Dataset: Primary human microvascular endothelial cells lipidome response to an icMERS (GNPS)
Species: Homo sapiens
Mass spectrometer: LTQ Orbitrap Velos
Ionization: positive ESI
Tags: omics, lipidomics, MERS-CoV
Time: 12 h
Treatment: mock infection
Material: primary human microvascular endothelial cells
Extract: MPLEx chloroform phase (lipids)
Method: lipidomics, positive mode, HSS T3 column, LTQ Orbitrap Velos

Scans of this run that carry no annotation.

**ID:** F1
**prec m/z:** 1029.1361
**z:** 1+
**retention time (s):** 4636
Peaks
1012.2133[100]
1011.3021[49]
1010.0304[8]
999.2296[2]
995.0424[1]
994.2770[3]
993.1640[5]
991.0692[3]
983.2519[2]
973.5128[3]
971.3031[9]
968.8004[2]
955.2019[1]
947.1459[2]
924.1667[3]
892.1186[2]
884.3625[2]
783.4907[1]
776.6990[2]
767.9882[4]
744.8452[3]
739.3620[2]
706.9908[2]
648.8624[2]
587.7287[1]
580.6265[1]
489.1114[2]
426.3564[1]
406.8575[1]
370.3871[6]
343.0265[2]
337.3029[1]
267.2859[3]
239.2720[2]
224.0730[2]
207.1815[1]

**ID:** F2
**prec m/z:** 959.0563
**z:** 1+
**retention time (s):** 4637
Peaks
942.1237[100]
941.1328[48]
940.2523[4]
647.8673[11]
646.8449[17]

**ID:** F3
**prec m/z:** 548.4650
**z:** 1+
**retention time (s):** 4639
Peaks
540.0142[5]
532.5543[7]
531.6666[27]
530.6713[100]
528.8503[8]
516.0873[6]
506.3863[6]
501.1144[4]
491.3286[3]
490.4285[49]
489.2805[23]
488.4882[8]
474.2543[3]
467.3237[3]
463.6513[5]
453.2727[7]
449.3345[3]
420.7688[5]
418.2297[4]
400.2888[3]
399.3463[3]
391.3716[4]
385.4647[5]
377.4292[4]
348.3677[6]
324.4010[3]
313.3705[12]
311.2986[3]
295.3611[3]
293.0300[4]
270.1180[4]
263.3256[5]
227.1714[6]
180.0739[3]
168.1264[5]
125.0460[5]

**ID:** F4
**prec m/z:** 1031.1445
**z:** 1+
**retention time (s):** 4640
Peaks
1015.0543[2]
1014.1193[100]
1012.9476[54]
1007.9299[5]
1003.3733[4]
1001.4562[2]
996.3722[5]
989.7051[5]
971.5656[4]
968.3669[9]
953.7198[3]
950.3664[3]
926.9905[3]
918.8993[4]
906.9908[2]
780.1292[2]
733.6887[5]
731.9648[3]
727.7139[3]
709.3147[2]
701.6578[6]
626.5407[3]
624.8767[4]
601.7376[2]
558.5239[3]
548.2574[4]
457.0798[4]
368.8951[2]
328.3939[3]
323.2466[2]
300.2629[2]
286.2812[2]
268.1328[2]
237.2621[2]
231.2608[4]
209.0959[2]

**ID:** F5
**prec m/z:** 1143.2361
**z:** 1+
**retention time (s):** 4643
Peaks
1128.1002[9]
1126.2324[73]
1125.3483[100]
1115.1295[10]
1111.3376[5]
1108.3583[43]
1106.5057[6]
1101.3289[6]
1098.5472[8]
1090.2517[15]
1087.9231[17]
1087.0541[9]
1082.8534[5]
1081.2778[10]
1080.5905[6]
1069.2336[5]
1067.2529[14]
1047.1599[10]
1043.1763[10]
1006.1800[10]
1002.0430[7]
992.1965[5]
980.8729[6]
904.4036[10]
891.5908[26]
859.2520[5]
829.9875[6]
814.9974[7]
755.1591[7]
746.7549[6]
735.9251[8]
647.7428[5]
577.3679[10]
573.4580[8]
567.5654[5]
511.5552[9]

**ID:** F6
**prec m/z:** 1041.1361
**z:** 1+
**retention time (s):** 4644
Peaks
1041.1418[100]
1024.2241[61]
1023.0795[60]
1009.2744[5]
1006.1817[34]
1005.1848[7]
999.2089[12]
997.1072[3]
991.1655[2]
986.1057[2]
985.1936[10]
983.1848[8]
981.0234[3]
957.1329[4]
950.1785[2]
943.0763[10]
942.4438[3]
936.1431[2]
915.1437[3]
901.0488[3]
873.0414[2]
859.0809[3]
830.9786[3]
829.7465[3]
799.9006[2]
789.0229[4]
771.9922[2]
730.7806[2]
704.8467[2]
703.6929[2]
688.0272[2]
662.8345[5]
648.7604[2]
602.9113[2]
461.5201[2]
252.9286[2]

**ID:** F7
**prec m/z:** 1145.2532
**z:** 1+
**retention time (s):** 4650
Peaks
1143.2249[3]
1138.6925[3]
1127.9938[16]
1127.2484[100]
1117.4374[3]
1113.2886[3]
1110.2253[3]
1109.5248[5]
1108.9098[7]
1096.3459[6]
1092.7285[3]
1090.1732[25]
1089.1791[9]
1074.1866[2]
1073.4641[4]
1071.4279[6]
1069.4054[4]
1061.1855[3]
1042.7324[3]
1041.3508[3]
1032.3481[3]
1029.1184[5]
1001.1374[3]
991.2318[6]
964.2608[4]
963.2601[4]
908.1022[3]
892.6180[4]
859.0676[4]
795.8427[3]
696.8139[5]
625.5010[5]
525.6185[4]
487.5614[3]
325.0979[2]
296.3422[3]

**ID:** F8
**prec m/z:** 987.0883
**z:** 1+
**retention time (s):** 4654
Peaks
977.9390[2]
970.2695[100]
969.5749[57]
968.4734[14]
963.1939[2]
955.0695[2]
949.2418[2]
941.1442[6]
931.1934[3]
929.1532[2]
912.9788[2]
856.0507[2]
852.7321[2]
830.2171[2]
790.7971[1]
785.8138[2]
742.8098[2]
713.4709[1]
687.8174[14]
686.7761[2]
685.7910[2]
661.8292[2]
660.7738[2]
659.7469[10]
636.6223[2]
631.8485[7]
621.9021[2]
605.7623[2]
603.7324[3]
362.7517[2]
356.4158[3]
309.2816[2]
281.2855[3]
266.7769[1]
225.2321[2]
221.2537[2]

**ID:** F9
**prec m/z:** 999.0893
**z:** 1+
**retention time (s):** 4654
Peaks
999.0896[100]
978.0002[4]
915.6091[3]
647.6497[4]
577.7409[4]
573.4311[4]
450.7045[4]
427.3701[4]
420.9637[4]
332.0790[3]
297.9012[4]
242.0447[3]
168.0810[4]
109.1009[5]
107.1431[4]

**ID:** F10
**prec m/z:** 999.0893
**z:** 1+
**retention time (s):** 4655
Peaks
982.1794[100]
981.1461[31]
969.9382[4]
967.2064[3]
964.2788[16]
963.1441[5]
957.0486[2]
955.2915[2]
941.2473[2]
928.1135[2]
925.1802[2]
923.0649[3]
901.2357[3]
884.1809[1]
866.0980[2]
841.8124[2]
814.0883[3]
758.0220[2]
745.8150[2]
730.9148[1]
729.7595[3]
716.9382[1]
703.8416[2]
675.5630[3]
674.6699[1]
651.6031[1]
641.8211[1]
634.9565[2]
630.8096[3]
617.9473[2]
603.9776[2]
518.7047[2]
449.4796[3]
431.5087[1]
393.1152[2]
252.2668[2]

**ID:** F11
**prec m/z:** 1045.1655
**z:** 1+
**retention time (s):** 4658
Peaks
1028.2694[84]
1027.3116[100]
1014.6963[8]
1013.9987[5]
1010.2502[29]
1009.3432[7]
1008.0385[5]
1001.0081[6]
989.2264[17]
985.1379[8]
984.2834[11]
975.0341[5]
969.2729[8]
960.2859[5]
957.2074[10]
927.2015[6]
873.2209[8]
871.1947[9]
848.7989[7]
832.9766[8]
824.9068[5]
793.5310[4]
791.7792[12]
784.4603[10]
737.9238[7]
731.9469[5]
705.5229[7]
673.6770[7]
605.8559[5]
584.5341[7]
580.7716[9]
554.5213[5]
520.3626[6]
386.4095[5]
344.3309[15]
300.3174[6]

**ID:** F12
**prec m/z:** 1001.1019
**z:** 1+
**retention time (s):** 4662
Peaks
1001.1160[98]
984.1428[100]
983.0142[55]
969.2083[3]
967.1673[2]
966.1310[10]
965.2039[2]
964.2794[3]
957.1198[3]
955.3137[4]
942.9595[3]
936.0798[2]
927.1872[4]
926.1731[2]
917.1155[6]
915.4501[3]
899.7896[2]
889.0757[3]
887.9035[2]
875.9727[3]
838.5437[2]
815.9380[3]
721.5012[3]
716.7017[3]
677.7721[2]
672.8179[3]
671.7249[3]
622.7013[2]
617.6299[2]
426.4702[2]
412.3647[2]
411.4934[2]
338.3508[4]
300.3660[2]
297.1791[4]
243.1722[2]

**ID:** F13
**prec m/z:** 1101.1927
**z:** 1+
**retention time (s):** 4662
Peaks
1101.1962[100]
1057.2770[28]
910.2645[23]
856.7649[25]
742.9615[26]
724.1924[26]
557.2307[24]
535.7845[26]
470.2402[23]
201.1265[88]
197.9296[24]
188.1374[24]
161.8735[31]
109.9208[25]
98.0031[25]

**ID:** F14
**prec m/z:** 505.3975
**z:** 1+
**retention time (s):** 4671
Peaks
497.2321[41]
493.0378[3]
488.4214[21]
487.4818[100]
478.4501[5]
476.5349[6]
469.6942[8]
459.4658[8]
448.9896[6]
447.2082[22]
446.2766[8]
432.3284[5]
429.3022[4]
417.0686[7]
413.4747[5]
393.3807[14]
383.4122[8]
369.2579[4]
368.1529[3]
367.2914[3]
351.1104[8]
347.2766[3]
345.4097[7]
309.3538[10]
245.0952[4]
235.2003[4]
207.2103[5]
193.9933[3]
183.2073[3]
179.1390[4]
175.2165[3]
165.1123[5]
138.1418[4]
137.1236[9]
127.0689[10]
111.1222[6]

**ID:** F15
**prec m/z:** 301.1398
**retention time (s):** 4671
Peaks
301.1401[100]
282.3150[3]
245.0809[1]
240.2323[2]

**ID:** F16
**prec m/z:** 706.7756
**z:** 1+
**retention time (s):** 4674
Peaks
689.8113[2]
688.6882[5]
663.7745[2]
662.8836[2]
648.6199[3]
619.7727[3]
618.7131[17]
604.7289[1]
595.7523[8]
594.7298[23]
580.2915[2]
579.5467[6]
578.6711[37]
577.6276[29]
576.7053[100]
552.6836[6]
549.7337[5]
548.6219[61]
538.6009[26]
520.6841[2]
510.5976[3]
412.4169[5]
366.4479[2]
356.3403[7]
352.4128[11]
339.4000[9]
338.3494[73]
325.2527[2]
324.3037[6]
300.3299[10]
296.3541[7]
283.2455[4]
282.2707[47]
270.3018[1]
268.2321[3]
184.0058[4]

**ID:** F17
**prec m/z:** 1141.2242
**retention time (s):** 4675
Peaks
1124.9434[3]
1124.1884[100]
1122.4872[2]
1106.3551[15]
1105.6626[2]
1088.3711[2]
409.3275[1]

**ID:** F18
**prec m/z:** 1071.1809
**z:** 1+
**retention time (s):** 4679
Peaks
1054.1934[100]
1053.1259[62]
1051.9286[7]
1039.0504[3]
1036.1653[9]
1035.2522[11]
1034.0508[2]
1033.3773[2]
1030.0502[4]
1029.1201[3]
1027.1018[2]
1018.1918[3]
1011.3052[3]
1008.1101[2]
954.8572[2]
928.2017[2]
921.9588[2]
916.9109[4]
902.0580[4]
867.9284[2]
859.9991[2]
857.9367[3]
826.0417[3]
819.3937[3]
790.7577[2]
745.4815[2]
743.6260[4]
706.7113[2]
622.6060[3]
600.0092[3]
580.6751[2]
518.1342[3]
407.4383[5]
389.6780[3]
337.2842[2]
295.2508[5]

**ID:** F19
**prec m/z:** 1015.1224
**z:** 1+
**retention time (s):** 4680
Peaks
998.2204[100]
997.3862[56]
996.5288[14]
980.9891[36]
980.0134[24]
979.1616[7]
977.9669[21]
974.1468[11]
969.5328[14]
957.2581[7]
955.3007[13]
941.2185[8]
927.3068[7]
920.3715[6]
906.0030[8]
871.6218[10]
861.2659[20]
858.7136[7]
833.1486[7]
779.9620[8]
767.8350[6]
720.9622[6]
715.8250[20]
702.7081[6]
692.7085[6]
687.8181[9]
659.8132[31]
651.7864[9]
632.7947[8]
605.7358[7]
567.2911[6]
530.8134[13]
399.2644[6]
350.3799[6]
300.3044[19]
286.3026[7]

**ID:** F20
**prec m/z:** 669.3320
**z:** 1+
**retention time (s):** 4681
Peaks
660.9701[5]
658.0676[2]
652.2744[100]
651.0613[19]
650.0067[2]
635.3745[2]
633.5107[1]
626.4882[2]
616.3783[1]
613.7421[3]
609.9148[4]
608.8248[3]
606.7278[5]
595.5641[2]
567.0249[6]
552.7223[26]
550.8574[9]
527.4896[2]
511.3534[1]
505.4279[3]
496.9440[2]
486.5194[1]
436.3395[2]
425.5223[2]
387.3275[4]
386.3909[1]
371.3013[1]
370.4275[2]
340.1277[27]
295.2915[72]
293.7205[1]
277.3228[11]
219.1974[2]
181.1751[3]
175.0972[1]
167.0369[3]

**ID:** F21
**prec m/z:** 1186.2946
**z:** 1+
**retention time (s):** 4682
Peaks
1183.0852[2]
1171.2692[6]
1170.3939[14]
1169.4652[100]
1152.6403[4]
1151.6066[8]
1149.7236[4]
1139.2958[5]
1134.5089[6]
1132.3544[12]
1130.9058[3]
1127.3286[3]
1124.6417[8]
1123.6831[2]
1111.5687[3]
1108.4449[7]
1076.3046[4]
961.1948[2]
955.3785[4]
936.2170[2]
934.6550[2]
933.2413[3]
921.3261[4]
862.0706[5]
857.9485[5]
821.8544[3]
697.8565[3]
631.5037[9]
627.0963[3]
597.8434[3]
581.5182[3]
540.7379[4]
515.6783[3]
493.2567[3]
479.7158[2]
469.6852[2]

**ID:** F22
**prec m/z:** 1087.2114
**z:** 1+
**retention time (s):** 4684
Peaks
1079.1775[4]
1075.3561[3]
1071.3062[5]
1070.2213[100]
1069.3943[70]
1068.3608[5]
1062.0537[3]
1057.9341[5]
1053.4387[4]
1052.2632[41]
1051.3071[11]
1032.4675[6]
1028.1672[9]
1017.2277[4]
1013.2335[16]
1011.2482[4]
1003.4887[6]
999.2232[5]
896.9653[5]
866.0876[5]
851.1931[3]
835.8024[8]
834.6287[5]
821.5055[5]
804.9277[3]
743.1174[6]
664.5604[4]
638.8875[7]
635.2740[6]
630.8773[4]
602.6180[4]
554.7233[4]
515.5043[5]
427.9203[3]
409.2946[7]
246.2732[4]

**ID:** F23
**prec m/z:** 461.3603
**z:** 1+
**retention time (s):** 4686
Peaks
444.3411[2]
443.4289[6]
404.3213[2]
403.3096[2]
321.1815[35]
307.1665[51]
303.1515[89]
301.2888[1]
289.1145[100]
166.8771[3]
155.1394[71]
149.1054[9]
141.1482[84]
113.0976[11]
99.1057[49]
85.1115[33]
83.1146[8]

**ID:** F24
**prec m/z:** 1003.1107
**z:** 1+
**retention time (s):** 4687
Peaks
986.1951[100]
985.1041[52]
973.8926[6]
973.2051[10]
971.3144[7]
967.8859[5]
959.2898[3]
955.4678[8]
948.8978[9]
946.8984[4]
943.3866[4]
933.0422[6]
892.8181[3]
873.2055[9]
855.2448[10]
813.6719[9]
759.0441[8]
747.7535[10]
722.9605[4]
679.0230[2]
657.3967[6]
654.7188[8]
653.7824[5]
646.8577[6]
633.1990[4]
587.6745[6]
537.4130[5]
521.5980[5]
424.3933[5]
369.3178[5]
357.3601[9]
356.3981[4]
326.3011[5]
320.2963[6]
310.2621[4]
284.1825[4]

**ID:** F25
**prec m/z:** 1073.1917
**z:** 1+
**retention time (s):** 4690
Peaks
1058.8745[2]
1056.8717[2]
1056.1165[100]
1054.7390[24]
1037.2642[2]
1013.2555[2]
1011.7899[4]
1010.1422[1]
1009.3871[2]
1003.3093[2]
979.3462[2]
978.0926[1]
973.7793[1]
964.1448[2]
956.3850[4]
938.3593[1]
910.3109[2]
876.3099[1]
799.8289[1]
720.4907[2]
703.6464[1]
688.9476[2]
669.5686[2]
661.9393[1]
660.7755[2]
648.7758[1]
576.1017[2]
538.4611[1]
520.8045[1]
515.5372[1]
498.6840[2]
356.3093[6]
344.3409[2]
310.2763[4]
293.2452[2]
267.2869[1]

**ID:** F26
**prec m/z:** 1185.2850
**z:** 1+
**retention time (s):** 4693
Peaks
1181.2999[5]
1170.3833[5]
1169.1354[4]
1168.3496[100]
1167.4314[89]
1166.0197[8]
1157.3389[4]
1150.4266[46]
1149.0997[5]
1148.4321[5]
1143.3550[4]
1141.2322[5]
1140.0862[5]
1138.5151[4]
1132.4247[33]
1129.1953[9]
1126.2708[7]
1113.5770[9]
1112.4491[4]
1109.4178[54]
1086.3931[9]
1023.5808[11]
1018.3033[8]
971.1404[4]
905.1885[11]
901.3508[8]
820.7764[13]
714.9128[7]
706.5432[4]
639.7608[5]
632.7903[9]
611.3998[5]
559.4409[4]
551.5595[9]
471.2274[5]
427.3238[7]

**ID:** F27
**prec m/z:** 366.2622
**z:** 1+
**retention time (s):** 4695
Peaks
352.8293[4]
350.3324[2]
349.3999[27]
348.3639[10]
340.1740[21]
331.3861[6]
330.2714[2]
323.3038[2]
322.3542[7]
321.3117[3]
310.9197[3]
309.1064[100]
303.2758[2]
285.3146[1]
279.1011[4]
266.2263[2]
254.2582[3]
252.2330[5]
240.2760[4]
221.1643[2]
208.1843[3]
158.1725[3]
113.0786[2]

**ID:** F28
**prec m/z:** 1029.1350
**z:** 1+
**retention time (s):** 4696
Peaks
1020.8347[1]
1012.0796[100]
1010.8948[18]
1009.3571[1]
1001.3199[1]
1000.1240[2]
999.0710[3]
997.2104[1]
994.1929[2]
993.0411[3]
971.2172[1]
969.2206[2]
957.8614[2]
938.1313[2]
937.2283[1]
908.1397[1]
906.8734[1]
852.1656[2]
824.1393[3]
816.3566[2]
739.8746[1]
734.8862[2]
683.7878[1]
650.7951[1]
627.2073[1]
618.6433[1]
439.5251[2]
420.3318[1]
365.2760[1]
363.1096[1]
356.3779[4]
314.2883[2]
295.2895[1]
281.2642[1]
253.3064[1]
239.1127[2]

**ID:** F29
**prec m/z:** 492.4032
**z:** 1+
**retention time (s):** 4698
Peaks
476.3851[11]
475.4129[76]
474.5489[100]
473.0179[10]
465.4774[16]
456.2419[19]
449.5274[14]
447.3339[29]
434.3828[54]
433.3761[24]
432.5121[21]
421.0406[8]
392.8728[18]
380.2566[11]
373.3039[12]
364.0301[7]
362.4370[7]
349.0429[11]
342.2112[16]
341.1941[6]
325.3741[15]
307.3013[19]
304.9134[6]
293.3045[8]
292.0819[13]
283.2942[8]
279.2170[6]
253.2209[7]
237.2273[6]
233.0008[12]
224.0453[9]
215.1292[7]
203.1256[11]
184.1093[14]
168.1451[9]
113.0878[6]

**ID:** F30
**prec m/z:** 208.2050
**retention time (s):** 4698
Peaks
208.2370[1]
208.2054[100]
208.1689[25]
208.1355[1]
207.1930[1]

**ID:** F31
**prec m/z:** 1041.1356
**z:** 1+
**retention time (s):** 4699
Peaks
1041.1368[100]
1023.1136[5]
708.9850[4]
643.1557[5]
514.6996[4]
492.1425[4]
491.4134[4]
418.3032[4]
385.8620[5]
187.9592[4]
144.9361[4]
139.1632[3]
109.1000[5]

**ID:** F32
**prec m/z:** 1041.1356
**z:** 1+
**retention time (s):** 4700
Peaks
1025.0667[2]
1024.1910[100]
1023.2128[47]
1022.2612[3]
1011.2609[5]
1007.4395[2]
1006.2276[37]
1005.4476[6]
995.9667[2]
987.9409[3]
981.0438[3]
966.3502[2]
965.2187[2]
963.0482[2]
957.1713[4]
943.1689[4]
870.7103[2]
828.3739[2]
800.1100[3]
788.9554[3]
772.9303[5]
772.0408[4]
743.6738[4]
739.9858[2]
729.8450[2]
713.6859[2]
645.6940[2]
637.6451[2]
604.0900[6]
561.7997[2]
535.4779[2]
533.5586[2]
518.5908[2]
396.4468[2]
357.3092[2]
323.7926[2]

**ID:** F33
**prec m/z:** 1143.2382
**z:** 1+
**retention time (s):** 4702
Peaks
1126.2761[100]
1125.3718[5]
1100.4891[1]
909.5847[1]
891.7018[2]
891.0927[2]
595.8385[1]

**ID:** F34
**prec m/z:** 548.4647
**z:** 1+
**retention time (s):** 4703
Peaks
539.8054[8]
532.5583[4]
531.4844[28]
530.5807[100]
521.8597[4]
513.3741[6]
512.4960[6]
506.5629[4]
504.5583[7]
503.4314[7]
502.4696[5]
491.3981[9]
490.3668[81]
489.2076[7]
487.0528[7]
475.2477[8]
468.3420[8]
460.4583[4]
436.3589[5]
419.2338[4]
418.2153[4]
385.2625[13]
379.1978[9]
362.1870[6]
348.2930[6]
314.3125[5]
313.2775[8]
311.3405[6]
306.2912[12]
284.3029[9]
269.2594[5]
225.2013[5]
207.0270[9]
153.0823[4]
135.1044[5]
127.0979[4]

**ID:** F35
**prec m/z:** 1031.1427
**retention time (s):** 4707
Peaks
1014.9675[7]
1014.1502[100]
1013.0714[45]
1003.6766[4]
1000.7324[3]
999.1155[5]
996.4278[8]
995.7352[13]
994.8611[6]
988.7390[3]
987.5967[4]
985.4796[10]
919.1686[5]
901.7645[3]
881.5663[4]
877.1561[3]
853.0779[6]
821.4376[4]
787.9191[4]
776.0629[3]
753.5258[9]
727.1649[4]
708.8281[6]
705.9667[9]
677.4396[3]
673.9406[3]
666.7966[5]
648.8566[2]
607.1382[7]
589.8165[5]
525.1846[3]
356.3965[20]
323.7874[3]
310.1963[3]
296.1632[3]
265.2939[5]

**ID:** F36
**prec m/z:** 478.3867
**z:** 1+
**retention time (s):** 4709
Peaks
419.8512[100]
418.8532[6]
360.8365[32]
322.9141[26]
304.9026[17]
263.9004[7]
210.2171[5]
167.9929[32]
103.1302[7]
102.1271[30]

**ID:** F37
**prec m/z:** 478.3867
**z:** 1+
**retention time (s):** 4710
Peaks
462.4447[4]
461.3538[66]
460.3481[100]
459.1887[4]
456.2294[5]
447.8214[4]
446.3058[10]
443.2865[8]
442.5149[10]
439.0446[6]
437.0544[12]
435.9706[5]
433.4725[5]
420.8954[35]
419.8335[11]
418.9536[24]
417.6587[5]
414.2434[4]
411.3500[7]
408.4350[4]
407.3067[11]
394.2852[6]
391.1392[7]
381.4637[8]
378.3255[6]
377.3070[11]
364.3189[6]
353.1501[4]
348.2771[6]
342.0104[4]
341.3868[7]
324.3277[6]
307.1597[3]
272.2103[4]
222.1559[5]
167.9832[12]

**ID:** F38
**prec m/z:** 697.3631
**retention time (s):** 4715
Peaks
694.8806[2]
682.9410[1]
680.9495[2]
680.3211[74]
679.4330[36]
677.6961[2]
670.4507[4]
660.7952[2]
639.6775[2]
637.5622[2]
623.7502[1]
612.4236[3]
610.5562[3]
603.3140[1]
599.5494[4]
581.3132[3]
580.6368[14]
572.5876[1]
566.6226[2]
552.6010[2]
551.7253[2]
519.4958[2]
511.5959[1]
473.4960[2]
459.7000[2]
427.1135[1]
426.3144[1]
402.7260[2]
340.0730[16]
323.2925[100]
313.3285[2]
311.2882[7]
305.3090[15]
300.2170[1]
209.1921[1]
151.1279[1]

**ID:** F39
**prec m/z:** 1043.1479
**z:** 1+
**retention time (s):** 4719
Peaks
1026.2759[100]
1025.2531[51]
1023.8344[4]
1020.2022[3]
1013.0361[4]
1009.1795[4]
1008.3500[12]
1007.2396[8]
1006.2935[2]
1005.0078[8]
986.9473[2]
983.1529[6]
965.6472[3]
939.8821[3]
904.0508[3]
865.6902[3]
860.8383[4]
858.0329[3]
855.1293[2]
833.9598[3]
812.9116[3]
805.7427[2]
803.1996[4]
790.4424[2]
784.9616[2]
779.3702[3]
774.1318[5]
743.7376[5]
687.6094[5]
637.5684[3]
557.8091[2]
514.4252[5]
426.6745[3]
381.4459[2]
281.2689[5]
237.1809[3]

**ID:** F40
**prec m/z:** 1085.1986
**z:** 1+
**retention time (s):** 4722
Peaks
1069.0071[2]
1068.3556[100]
1067.1133[36]
1065.8562[3]
1061.2301[6]
1050.2018[28]
1049.3213[7]
1044.4801[4]
1041.2059[4]
1032.3123[2]
1030.2745[4]
1027.2642[4]
998.0822[3]
992.3787[2]
973.8691[5]
968.9904[3]
928.4564[3]
901.0128[7]
833.8720[6]
832.8209[3]
815.0768[4]
804.6320[3]
799.9111[2]
788.9766[4]
775.7925[3]
716.9736[3]
672.9681[3]
647.8748[4]
617.3794[2]
581.8005[3]
579.4513[6]
545.6509[3]
468.6663[4]
279.3200[3]
243.1819[3]
239.2766[3]
